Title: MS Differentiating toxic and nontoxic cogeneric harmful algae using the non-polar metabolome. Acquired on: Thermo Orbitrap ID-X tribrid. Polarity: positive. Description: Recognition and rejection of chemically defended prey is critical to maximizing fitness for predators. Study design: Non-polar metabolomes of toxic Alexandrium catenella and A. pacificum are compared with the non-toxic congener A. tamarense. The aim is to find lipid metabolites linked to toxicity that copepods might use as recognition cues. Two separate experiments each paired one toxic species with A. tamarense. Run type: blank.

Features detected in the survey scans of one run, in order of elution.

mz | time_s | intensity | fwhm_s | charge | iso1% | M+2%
1851.354 | 159 | 6.7e4 | 12 | - | - | -
482.457 | 159 | 6.5e4 | 4 | - | - | -
1686.850 | 159 | 6.0e4 | 3 | - | - | -
343.153 | 159 | 5.5e4 | 4 | - | - | -
637.468 | 160 | 4.3e5 | 4 | 2 | 75 | -
769.587 | 160 | 3.4e5 | 6 | 1 | 28 | -
568.478 | 160 | 3.2e5 | 3 | - | - | -
711.661 | 160 | 2.1e5 | 3 | 1 | 42 | -
439.462 | 160 | 9.4e4 | 3 | - | - | -
632.473 | 160 | 7.2e4 | 2 | - | - | -
430.244 | 160 | 6.3e4 | 7 | - | - | -
261.131 | 160 | 5.7e4 | 14 | - | - | -
776.688 | 160 | 5.6e4 | 3 | - | - | -
1087.937 | 160 | 5.0e5 | 2 | 1 | 66 | -
1129.834 | 160 | 4.3e5 | 4 | 2 | 106 | -
566.463 | 160 | 3.5e5 | 4 | - | - | -
525.376 | 160 | 3.1e5 | 3 | 1 | 30 | -
415.273 | 160 | 1.7e5 | 3 | - | - | -
460.269 | 160 | 1.4e5 | 7 | - | - | -
1086.941 | 160 | 1.2e5 | 2 | - | - | -
373.322 | 160 | 1.1e5 | 4 | - | - | -
609.397 | 160 | 1.0e5 | 3 | - | - | -
1131.840 | 160 | 1.0e5 | 3 | - | - | -
488.872 | 160 | 7.8e4 | 7 | - | - | -
498.901 | 160 | 7.0e4 | 8 | - | - | -
520.421 | 161 | 5.3e5 | 3 | 1 | 33 | -
1473.198 | 161 | 3.3e5 | 2 | - | - | -
226.951 | 161 | 2.2e5 | 16 | - | - | -
779.585 | 161 | 2.0e5 | 4 | - | - | -
1212.876 | 161 | 2.0e5 | 4 | 1 | 52 | 34
1117.900 | 161 | 1.8e5 | 3 | 1 | 29 | -
1256.903 | 161 | 1.8e5 | 5 | 1 | 54 | -
949.571 | 161 | 9.6e4 | 2 | - | - | -
376.319 | 161 | 9.1e4 | 10 | - | - | -
636.592 | 161 | 7.3e4 | 4 | - | - | -
313.274 | 161 | 6.5e4 | 3 | - | - | -
594.494 | 161 | 6.4e4 | 2 | - | - | -
487.447 | 161 | 5.5e4 | 3 | - | - | -
615.455 | 161 | 3.7e5 | 4 | 2 | 65 | -
524.452 | 161 | 3.6e5 | 3 | 1 | 31 | -
1137.869 | 161 | 2.3e5 | 2 | 1 | 40 | -
548.452 | 161 | 1.1e5 | 2 | - | - | -
356.909 | 161 | 1.0e5 | 2 | - | - | -
572.489 | 161 | 6.8e4 | 3 | - | - | -
445.408 | 161 | 6.0e4 | 3 | - | - | -
593.442 | 162 | 4.1e5 | 4 | 2 | 47 | -
778.582 | 162 | 2.6e5 | 4 | 3 | 114 | -
430.389 | 162 | 1.3e5 | 12 | - | - | -
765.612 | 162 | 1.3e5 | 3 | - | - | -
471.452 | 162 | 7.3e4 | 3 | - | - | -
571.429 | 162 | 3.3e5 | 3 | 2 | 59 | -
538.145 | 162 | 3.3e5 | 3 | 1 | 37 | -
435.322 | 162 | 2.4e5 | 4 | - | - | -
1124.824 | 162 | 2.4e5 | 3 | 1 | 63 | -
1158.855 | 162 | 2.0e5 | 6 | 2 | 186 | -
406.280 | 162 | 2.0e5 | 6 | - | - | -
1168.850 | 162 | 1.8e5 | 5 | 1 | 65 | -
521.118 | 162 | 1.7e5 | 3 | - | - | -
638.520 | 162 | 1.2e5 | 2 | - | - | -
409.271 | 162 | 1.0e5 | 5 | - | - | -
530.442 | 162 | 9.3e4 | 6 | - | - | -
550.468 | 162 | 8.2e4 | 2 | - | - | -
464.373 | 163 | 4.0e5 | 4 | 1 | 26 | -
480.426 | 163 | 2.5e5 | 3 | 1 | 21 | -
357.330 | 163 | 2.3e5 | 4 | - | - | -
429.240 | 163 | 2.1e5 | 3 | - | - | -
383.204 | 163 | 1.8e5 | 17 | - | - | -
798.263 | 163 | 1.7e5 | 4 | 3 | 79 | -
480.525 | 163 | 1.7e5 | 4 | - | - | -
439.426 | 163 | 1.1e5 | 22 | - | - | -
1160.360 | 163 | 8.7e4 | 3 | - | - | -
507.365 | 163 | 7.2e4 | 7 | - | - | -
479.385 | 163 | 6.5e4 | 5 | - | - | -
778.619 | 163 | 2.6e5 | 2 | - | - | -
450.358 | 163 | 1.9e5 | 3 | - | - | -
1187.876 | 163 | 1.7e5 | 4 | 2 | 132 | -
830.657 | 163 | 7.7e4 | 3 | - | - | -
578.445 | 163 | 7.3e4 | 3 | - | - | -
559.361 | 163 | 7.3e4 | 3 | - | - | -
397.415 | 163 | 6.7e4 | 6 | - | - | -
814.619 | 163 | 6.5e4 | 3 | - | - | -
1080.797 | 164 | 2.6e5 | 4 | 1 | 51 | -
772.674 | 164 | 2.2e5 | 6 | - | - | -
659.470 | 164 | 1.9e5 | 2 | - | - | -
511.255 | 164 | 1.4e5 | 6 | 1 | 34 | -
549.416 | 164 | 1.3e5 | 6 | 2 | 91 | -
150.027 | 164 | 1.2e5 | 5 | - | - | -
367.368 | 164 | 1.1e5 | 6 | - | - | -
817.547 | 164 | 1.0e5 | 3 | - | - | -
209.081 | 164 | 8.7e4 | 6 | - | - | -
399.326 | 164 | 8.7e4 | 2 | - | - | -
612.556 | 164 | 8.0e4 | 8 | - | - | -
479.439 | 164 | 7.0e4 | 4 | - | - | -
432.238 | 164 | 7.0e4 | 8 | - | - | -
266.173 | 164 | 7.0e4 | 4 | - | - | -
669.377 | 164 | 6.8e4 | 3 | - | - | -
794.599 | 164 | 6.3e4 | 4 | - | - | -
794.723 | 164 | 5.3e4 | 2 | - | - | -
1001.600 | 165 | 4.9e5 | 3 | 1 | 53 | -
763.566 | 165 | 3.6e5 | 4 | 1 | 52 | -
